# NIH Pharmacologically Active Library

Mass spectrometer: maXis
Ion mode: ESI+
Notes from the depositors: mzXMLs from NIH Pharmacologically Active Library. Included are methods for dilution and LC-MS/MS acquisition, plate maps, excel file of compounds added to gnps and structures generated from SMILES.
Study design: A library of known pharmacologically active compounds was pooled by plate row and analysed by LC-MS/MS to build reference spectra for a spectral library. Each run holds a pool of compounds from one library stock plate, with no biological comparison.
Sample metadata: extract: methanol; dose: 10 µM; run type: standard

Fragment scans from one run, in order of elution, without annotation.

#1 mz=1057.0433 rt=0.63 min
81.0088=40%; 97.9538=16%; 107.9703=44%; 136.0737=100%; 136.1492=7%; 345.9837=5%; 533.6214=33%; 607.7178=35%
611.8759=25%; 662.1872=35%; 680.7021=49%; 729.7022=31%; 761.6039=26%; 809.7165=17%; 840.5546=18%; 870.8820=27%
911.5516=30%; 927.8307=21%; 944.0007=47%; 944.1194=20%; 945.0059=67%; 945.9860=30%; 1024.5646=25%; 1039.9503=27%

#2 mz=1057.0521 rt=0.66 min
106.9549=35%; 136.0724=42%; 137.0771=26%; 431.8771=10%; 507.4747=4%; 548.7656=24%; 715.6662=10%; 738.7884=18%
774.1776=22%; 804.1119=19%; 852.4648=10%; 859.0092=31%; 909.5798=16%; 918.9140=22%; 924.3954=22%; 943.9976=100%
944.1298=7%; 944.9066=35%; 944.9571=64%; 945.0106=24%; 945.3043=15%; 945.9776=24%; 947.6251=13%; 951.5627=35%

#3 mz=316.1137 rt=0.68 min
89.9338=40%; 105.0695=47%; 107.0475=57%; 108.0569=33%; 123.0806=51%; 126.0100=47%; 141.0199=47%; 154.0154=61%
155.0174=36%; 166.0821=42%; 178.0589=45%; 195.9414=58%; 196.0696=40%; 197.0882=48%; 199.9261=49%; 209.9521=44%
211.0524=43%; 217.0333=53%; 238.8678=35%; 240.9302=47%; 246.9234=61%; 247.0829=41%; 259.1371=38%; 260.0546=100%
261.0602=44%; 262.0560=61%; 264.2469=36%; 272.0067=42%

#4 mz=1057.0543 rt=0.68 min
133.9837=21%; 136.0738=67%; 175.9960=20%; 222.0171=10%; 494.5283=6%; 563.8483=13%; 599.6131=16%; 667.6205=14%
700.7239=12%; 723.5625=16%; 762.4041=13%; 811.6185=14%; 816.9573=16%; 867.6757=18%; 897.7624=13%; 928.9442=7%
943.5483=10%; 943.7623=14%; 943.9858=100%; 944.5940=17%; 944.9892=7%; 945.0250=21%; 945.5669=6%; 946.0382=21%
947.5536=11%; 951.7217=7%; 952.4648=10%; 954.8005=9%

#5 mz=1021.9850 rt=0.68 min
100.9967=17%; 428.7802=27%; 536.7234=17%; 619.7027=24%; 714.6917=32%; 730.6307=36%; 739.8433=36%; 778.5805=18%
875.5850=18%; 901.9956=24%; 908.0912=14%; 922.3376=11%; 943.5421=33%; 943.9572=88%; 943.9976=100%; 944.9506=27%
945.6710=6%; 945.9648=23%; 946.0260=17%; 946.9751=19%; 955.1511=16%; 996.9792=10%

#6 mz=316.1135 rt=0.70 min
97.9930=28%; 102.0436=31%; 104.0661=38%; 105.0716=31%; 107.0519=32%; 109.0627=42%; 115.0032=38%; 119.0901=31%
135.1127=36%; 136.1187=32%; 156.0128=42%; 164.1078=37%; 169.0399=28%; 180.9738=42%; 181.0916=30%; 182.0652=28%
196.0767=34%; 217.0334=30%; 222.0884=29%; 233.0559=31%; 237.1331=28%; 260.0581=100%; 262.0418=42%; 262.0644=31%
274.0695=26%; 286.0680=36%; 288.0659=27%; 295.9223=43%

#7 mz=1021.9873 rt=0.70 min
148.8962=16%; 296.1552=6%; 358.7038=12%; 393.1130=4%; 475.3537=4%; 493.7720=22%; 568.8600=26%; 635.4991=28%
699.1551=20%; 720.6479=23%; 767.8495=29%; 790.9478=21%; 818.3010=6%; 823.0506=19%; 893.5277=11%; 939.5057=28%
942.6747=25%; 943.9732=100%; 944.0382=33%; 944.9996=34%; 945.4940=6%; 945.9572=29%; 945.9818=20%; 946.0571=29%
947.1839=15%; 951.7223=14%; 952.9569=8%; 1021.9902=21%

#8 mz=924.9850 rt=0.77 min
155.1017=2%; 167.9393=2%; 229.9239=3%; 245.9362=2%; 319.9253=3%; 341.9353=4%; 431.9317=4%; 433.9514=4%
453.9366=6%; 454.9215=2%; 483.8709=2%; 486.6858=3%; 506.1573=2%; 514.1909=3%; 545.9726=3%; 565.9481=7%
566.9523=2%; 577.8867=2%; 654.1894=2%; 655.9775=3%; 658.9783=2%; 677.9772=9%; 789.9852=13%; 790.9940=5%
792.0285=3%; 920.3806=2%; 922.0112=100%; 923.0108=28%

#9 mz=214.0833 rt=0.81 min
101.0207=13%; 106.0695=34%; 130.9325=30%; 136.0722=100%; 170.1129=17%

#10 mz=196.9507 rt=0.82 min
77.0699=11%; 91.0529=47%; 104.9969=45%; 106.9899=39%; 126.0795=47%; 138.9641=100%; 155.9729=37%; 156.9588=39%
174.9625=49%; 175.9644=38%; 176.9135=27%

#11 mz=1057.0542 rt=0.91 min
67.9574=22%; 136.0734=100%; 137.0653=39%; 432.4352=45%; 489.1737=17%; 560.8085=22%; 565.9721=39%; 645.6550=22%
671.6840=32%; 808.7968=36%; 830.7535=27%; 897.9051=22%; 921.9987=16%; 926.3068=14%; 932.5811=12%; 933.9613=42%
940.2797=22%; 943.9741=96%; 944.1134=28%; 944.4529=14%; 944.6364=13%; 944.9893=48%; 945.0312=47%; 945.9582=57%
946.0007=27%; 950.4998=22%; 986.0424=23%; 1039.9159=20%

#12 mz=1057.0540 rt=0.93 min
132.1744=12%; 133.1717=8%; 136.0696=63%; 137.0701=24%; 154.0845=32%; 246.1172=25%; 497.8624=25%; 528.7392=18%
541.6965=18%; 601.7742=18%; 622.6345=11%; 662.7593=18%; 747.7032=17%; 763.3223=9%; 763.4817=15%; 764.0648=7%
854.1039=30%; 857.7433=13%; 890.9233=23%; 897.9652=27%; 912.5952=15%; 938.8221=12%; 943.9785=100%; 944.2944=6%
944.9984=32%; 946.0199=12%; 978.0404=10%; 1039.9285=17%

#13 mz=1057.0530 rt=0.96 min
114.1042=38%; 136.0717=34%; 137.0771=36%; 139.0416=37%; 500.7625=24%; 504.7701=19%; 559.3536=51%; 789.6833=34%
789.9854=33%; 827.5735=25%; 853.6971=24%; 870.5220=4%; 920.0667=20%; 937.2681=18%; 943.9910=100%; 944.1419=47%
945.0035=22%; 945.9799=29%; 954.8871=30%; 960.5046=4%; 1037.4657=12%

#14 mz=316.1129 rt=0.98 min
105.0430=42%; 107.0497=57%; 114.0149=88%; 115.0138=63%; 120.0957=62%; 123.0773=57%; 126.0661=63%; 134.0898=85%
140.0126=75%; 147.0754=65%; 149.0589=62%; 154.0124=62%; 161.0776=100%; 163.1105=55%; 176.0991=52%; 195.0704=58%
197.0821=77%; 206.0941=71%; 229.0653=69%; 230.0364=46%; 245.0568=78%; 260.0574=52%; 262.0507=65%; 271.0983=54%
286.0729=43%; 288.0693=51%; 300.0866=58%; 302.0862=63%

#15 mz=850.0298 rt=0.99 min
101.9993=54%; 150.9799=44%; 163.8046=4%; 307.0743=23%; 348.9883=26%; 350.9766=26%; 364.9431=39%; 451.9426=22%
451.9722=32%; 476.2437=39%; 493.8428=29%; 535.9539=33%; 548.9614=33%; 549.3019=16%; 553.7144=25%; 577.6570=24%
619.8071=35%; 640.8994=25%; 676.0092=28%; 680.0465=24%; 694.9144=25%; 718.6990=11%; 741.7072=18%; 807.9947=100%
809.0215=28%; 836.0981=4%

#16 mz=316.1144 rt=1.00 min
95.0908=50%; 105.0695=52%; 107.0475=47%; 114.0107=43%; 127.0506=52%; 131.0706=62%; 133.1028=47%; 135.0817=43%
135.1174=51%; 141.0200=57%; 146.1042=50%; 148.1103=54%; 154.0648=52%; 155.0249=49%; 180.0298=42%; 193.0989=56%
197.0835=59%; 230.0364=47%; 231.0502=54%; 231.7694=59%; 246.0423=50%; 257.0493=46%; 260.0630=100%; 261.8969=44%
271.0852=63%; 288.1301=57%; 300.0762=54%; 316.1115=48%

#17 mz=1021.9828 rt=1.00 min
365.8333=24%; 436.7384=10%; 506.9815=14%; 661.7915=14%; 663.6873=13%; 677.0757=3%; 718.7844=18%; 720.0176=6%
825.6965=19%; 830.6339=14%; 837.6182=27%; 929.5939=16%; 931.3424=10%; 935.3192=7%; 940.5126=11%; 944.0021=100%
945.0044=23%; 946.0203=15%; 947.4656=5%; 948.8753=6%; 1021.9902=26%

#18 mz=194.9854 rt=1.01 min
115.0971=39%; 134.9508=39%; 136.0746=49%; 138.9485=100%; 141.0105=23%; 149.0930=32%; 156.9739=19%; 167.0017=30%
186.9260=43%

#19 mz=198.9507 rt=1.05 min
98.0659=49%; 107.0867=40%; 112.9357=55%; 122.9414=21%; 138.9508=95%; 141.9315=43%; 141.9647=21%; 156.9648=100%
168.9261=41%; 174.9784=41%; 176.9692=17%; 185.0910=36%

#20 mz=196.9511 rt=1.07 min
107.0146=54%; 116.9064=45%; 120.9501=43%; 123.0274=48%; 134.0206=22%; 138.9513=51%; 156.9639=100%; 158.9626=46%
161.9832=50%; 174.9651=32%; 176.9797=47%; 181.0836=36%

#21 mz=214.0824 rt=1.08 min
116.9774=58%; 136.0749=100%; 138.9665=50%; 153.0363=34%; 154.9357=50%; 158.9701=49%; 163.0031=38%; 167.0711=40%

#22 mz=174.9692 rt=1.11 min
91.0586=49%; 116.9494=38%; 120.9479=47%; 135.9446=40%; 138.9688=47%; 146.0874=39%; 156.9589=66%; 157.9630=33%
174.9728=100%

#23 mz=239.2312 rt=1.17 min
83.0383=54%; 101.0247=12%; 148.0836=27%; 149.0297=42%; 151.9376=22%; 152.9230=31%; 168.9311=100%; 180.0938=35%
181.0781=38%; 184.9744=20%

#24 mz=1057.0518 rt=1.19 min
54.0084=11%; 54.0772=8%; 62.9929=23%; 136.0738=100%; 138.0695=18%; 158.9551=16%; 344.8879=24%; 511.0093=15%
520.9830=18%; 646.2059=11%; 734.7201=6%; 743.7628=5%; 745.6095=8%; 776.0336=15%; 780.8900=2%; 818.6424=14%
855.2271=16%; 859.7849=12%; 937.4628=14%; 943.9913=53%; 944.3007=14%; 944.9307=22%; 944.9983=23%; 945.0715=15%
945.7630=6%; 945.9748=14%; 949.6968=5%; 1039.9287=9%

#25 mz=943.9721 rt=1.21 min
223.0681=100%; 322.6765=60%; 345.1909=44%; 362.8545=56%; 435.5265=9%; 451.4727=78%; 508.8607=58%; 538.8558=65%
548.9004=31%; 565.9439=84%; 619.2617=58%; 642.6637=60%; 654.6211=76%; 692.1359=55%; 699.8126=40%; 714.5958=45%
718.7359=56%; 719.6379=24%; 796.9705=44%; 880.9467=58%; 907.1076=40%; 924.5148=22%; 924.8780=20%; 925.7559=22%
938.3890=25%

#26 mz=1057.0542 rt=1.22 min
70.0872=31%; 136.0735=73%; 139.0086=45%; 217.0744=51%; 498.9376=30%; 539.3225=23%; 553.7701=27%; 560.1443=32%
685.9186=21%; 690.4822=19%; 714.8033=17%; 730.6898=17%; 731.7878=16%; 825.6844=21%; 842.6078=25%; 849.1781=29%
863.9683=17%; 864.0209=23%; 916.3629=29%; 917.6406=36%; 943.9857=100%; 944.9502=19%; 944.9651=25%; 945.0133=79%
945.4872=11%; 946.0013=21%; 946.8892=15%; 977.9655=13%

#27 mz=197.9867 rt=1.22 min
93.0426=42%; 97.9693=30%; 119.0835=53%; 130.9826=29%; 131.9777=32%; 132.9008=53%; 135.0432=5%; 138.9312=33%
138.9513=54%; 139.9512=36%; 144.9684=64%; 156.9626=100%; 158.9525=50%; 174.9709=60%

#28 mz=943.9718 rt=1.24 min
258.8936=32%; 341.8744=36%; 365.3306=16%; 374.7876=23%; 431.7939=27%; 439.8841=28%; 457.7831=33%; 562.7191=18%
579.1931=25%; 580.7653=28%; 614.8464=22%; 672.7935=27%; 682.1756=23%; 690.8272=10%; 710.9609=22%; 722.9894=20%
726.6064=45%; 733.6786=28%; 744.7016=31%; 745.0547=22%; 745.7829=19%; 774.8969=26%; 853.7661=19%; 902.0012=17%
943.9727=100%

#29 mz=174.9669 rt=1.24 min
79.0499=47%; 92.9025=15%; 106.9836=29%; 115.0455=41%; 116.9798=33%; 120.9521=47%; 125.9632=36%; 130.0071=37%
138.9514=100%; 139.9488=41%; 139.9700=51%; 140.8450=31%; 148.9519=46%; 149.9400=39%; 156.9637=48%; 158.9650=37%

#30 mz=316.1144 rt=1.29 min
98.9964=34%; 105.0429=32%; 105.0695=37%; 107.0496=57%; 115.0559=49%; 116.1157=45%; 120.0891=35%; 123.0839=42%
126.0057=38%; 131.0800=38%; 135.0791=68%; 135.1150=39%; 141.0193=44%; 149.1026=32%; 172.9804=60%; 196.0734=46%
197.0843=88%; 199.9429=42%; 210.1252=34%; 210.8558=49%; 212.8867=43%; 214.0411=48%; 216.0463=36%; 252.1330=48%
260.0629=100%; 261.9676=64%; 262.0578=36%; 266.8969=35%

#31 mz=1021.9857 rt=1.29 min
207.1582=26%; 278.1068=28%; 305.1797=4%; 458.1006=4%; 626.6737=14%; 799.6418=28%; 807.1337=29%; 901.1768=11%
901.4995=18%; 929.5873=17%; 943.9676=100%; 944.6000=27%; 944.9889=31%; 1021.9832=26%

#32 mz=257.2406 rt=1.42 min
105.8462=5%; 107.0949=34%; 134.9601=28%; 139.9230=30%; 147.0633=38%; 168.9655=100%; 179.0804=45%; 185.1153=40%
218.9465=33%; 238.2715=28%; 246.8891=42%

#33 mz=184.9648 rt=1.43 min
97.9693=67%; 98.9667=41%; 100.9567=100%; 102.9402=5%; 113.9639=46%; 116.9623=35%; 126.9707=39%; 138.9547=36%
156.9763=36%; 164.9069=33%; 171.0878=29%

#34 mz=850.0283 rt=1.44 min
147.0343=15%; 175.9908=53%; 256.9599=40%; 266.0100=45%; 321.3231=19%; 432.2453=10%; 451.9552=29%; 544.9814=42%
564.9834=11%; 585.1003=24%; 597.9720=41%; 638.8502=41%; 643.1436=26%; 644.7143=13%; 675.9677=34%; 684.4811=11%
695.9850=43%; 807.9926=27%; 808.0245=100%

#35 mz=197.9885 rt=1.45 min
96.9397=43%; 100.9527=37%; 116.9709=40%; 120.9522=100%; 138.9587=46%; 150.9139=24%; 154.1192=42%; 156.0053=29%
156.9627=78%; 157.0761=28%; 174.9751=46%; 176.9718=45%

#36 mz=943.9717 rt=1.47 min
126.9750=21%; 189.9944=27%; 354.8315=10%; 417.7938=22%; 425.2842=10%; 498.4800=25%; 548.9636=3%; 641.6854=17%
678.7960=17%; 764.2079=32%; 848.9870=11%; 931.2981=10%; 937.1032=5%; 943.9798=100%

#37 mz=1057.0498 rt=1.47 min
135.9097=19%; 136.0753=38%; 137.0794=33%; 140.0384=20%; 226.0269=2%; 319.9295=17%; 359.1826=26%; 529.0963=14%
529.2565=16%; 569.7906=23%; 693.6450=8%; 702.8067=12%; 808.7294=18%; 826.2025=2%; 943.6279=5%; 944.0014=100%
945.0060=19%; 945.0836=15%; 945.9648=17%; 945.9829=16%; 946.0014=32%; 1003.5387=14%; 1021.9581=10%

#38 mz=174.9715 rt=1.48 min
120.9412=50%; 121.8997=29%; 138.9474=39%; 139.9513=47%; 147.9238=45%; 156.9672=100%; 158.9614=39%; 166.9682=45%

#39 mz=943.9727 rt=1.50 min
158.9526=19%; 270.2927=14%; 338.2740=18%; 375.6901=21%; 429.4689=16%; 431.9763=11%; 435.2879=15%; 572.7402=8%
576.0651=18%; 581.8839=15%; 596.7607=12%; 600.0472=5%; 642.6842=19%; 659.7602=16%; 680.6590=8%; 719.6810=26%
755.6651=12%; 764.6648=16%; 830.2437=9%; 831.9421=20%; 860.9467=11%; 922.0518=16%; 925.4172=8%; 927.8710=12%
943.9690=100%

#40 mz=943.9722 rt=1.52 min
61.0741=100%; 148.1804=20%; 406.8612=71%; 442.4886=82%; 447.7375=53%; 595.8367=10%; 596.7553=84%; 601.4022=82%
632.8019=43%; 666.7925=53%; 681.3648=77%; 711.7784=78%; 736.8088=77%; 740.6931=63%; 776.6597=57%; 790.0348=77%
850.3730=65%; 903.6996=82%

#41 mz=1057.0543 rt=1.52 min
136.0723=100%; 137.0723=18%; 430.1907=25%; 476.7385=30%; 498.2219=18%; 546.9900=18%; 552.8991=27%; 555.4527=34%
577.8717=22%; 605.2944=27%; 695.8689=19%; 703.7563=18%; 776.3990=19%; 776.5488=23%; 829.9849=22%; 841.6660=18%
847.8443=14%; 873.0539=24%; 879.9659=17%; 885.7617=14%; 943.7128=20%; 943.9696=82%; 944.0007=94%; 944.9728=18%
945.5480=16%; 946.0338=18%; 971.7197=15%; 1053.9414=35%

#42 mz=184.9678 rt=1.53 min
98.0185=21%; 100.9336=100%; 101.9329=49%; 104.9593=40%; 110.9770=40%; 116.9730=36%; 126.9682=31%; 142.9694=48%
148.9422=27%; 154.9851=50%; 156.0872=42%; 156.9712=42%; 174.9887=65%

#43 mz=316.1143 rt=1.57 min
90.0283=39%; 107.0524=47%; 118.0670=37%; 121.0728=48%; 123.0826=43%; 130.0503=53%; 133.0913=55%; 135.0826=54%
135.9515=63%; 141.0247=47%; 150.1885=31%; 154.0145=100%; 154.0746=43%; 161.9122=58%; 163.1123=32%; 180.0805=49%
182.0974=51%; 185.1234=44%; 191.0053=43%; 197.0798=45%; 214.0441=45%; 225.0912=46%; 232.0542=44%; 251.9087=43%
260.0665=48%; 261.1146=45%; 262.0482=43%; 266.1301=54%

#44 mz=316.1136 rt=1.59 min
105.0389=48%; 106.0490=34%; 112.9975=35%; 121.0639=43%; 123.1158=37%; 135.0816=73%; 153.0117=46%; 154.0130=24%
154.0624=53%; 163.1073=43%; 167.0377=39%; 189.0300=24%; 196.0752=47%; 197.0827=26%; 217.0275=32%; 231.0457=39%
260.0551=100%; 260.0930=53%; 260.3113=10%; 262.0515=27%; 286.7971=38%; 303.1076=58%

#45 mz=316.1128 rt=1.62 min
64.9254=30%; 105.0450=24%; 112.9188=23%; 117.0657=24%; 123.0826=31%; 156.0053=24%; 160.0939=21%; 162.8583=24%
163.1099=23%; 168.0863=24%; 186.9151=23%; 197.0788=44%; 198.0842=22%; 200.0331=24%; 201.0563=31%; 205.0467=24%
222.8335=21%; 231.8997=25%; 234.1297=21%; 244.0638=25%; 245.0536=28%; 248.0727=24%; 257.0588=22%; 260.0568=100%
262.0193=27%; 262.0552=21%; 262.8963=22%; 274.0722=24%

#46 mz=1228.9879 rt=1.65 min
306.2620=91%; 410.0351=89%; 445.1219=9%; 631.0309=54%; 648.9509=46%; 649.9298=51%; 710.5260=28%; 740.9967=68%
760.9153=35%; 815.6322=46%; 843.5671=100%; 850.4952=32%; 1010.7075=26%; 1072.7638=49%; 1096.9839=53%; 1186.1416=39%
1228.9746=32%

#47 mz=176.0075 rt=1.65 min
92.9006=33%; 138.9534=41%; 149.9593=44%; 152.9575=41%; 156.9613=100%; 174.1078=34%

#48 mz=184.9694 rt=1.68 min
96.9279=62%; 97.9693=74%; 98.9594=44%; 101.9470=51%; 113.9596=59%; 115.9699=100%; 126.9638=62%; 128.9315=64%
132.9054=43%; 143.9016=69%

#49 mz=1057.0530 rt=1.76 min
136.0717=76%; 140.8381=18%; 195.0537=22%; 374.8458=22%; 447.3296=30%; 521.7830=36%; 537.0464=20%; 598.2155=22%
634.8871=30%; 659.6274=30%; 789.1240=46%; 855.7162=39%; 866.7383=29%; 930.5651=18%; 930.7108=18%; 931.5793=19%
942.0881=33%; 943.9824=100%; 944.0614=55%; 944.2458=18%; 944.3804=19%; 944.9734=81%; 944.9957=31%; 946.0129=19%
961.5535=22%; 977.9453=26%; 984.0580=22%; 1021.8947=22%

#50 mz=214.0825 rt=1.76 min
101.9511=55%; 102.0898=48%; 136.0751=100%; 147.0778=29%; 148.9447=39%; 172.1072=41%; 180.9283=58%

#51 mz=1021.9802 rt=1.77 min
101.0027=41%; 202.0509=19%; 321.0520=32%; 434.8521=9%; 528.5015=28%; 530.9385=42%; 579.7398=18%; 653.0597=34%
659.9341=13%; 662.4727=4%; 792.8857=14%; 811.8798=8%; 819.6566=12%; 841.1299=4%; 841.6380=34%; 853.5575=20%
884.8268=24%; 904.3767=4%; 904.9215=18%; 912.9504=12%; 943.9941=100%; 944.9799=30%
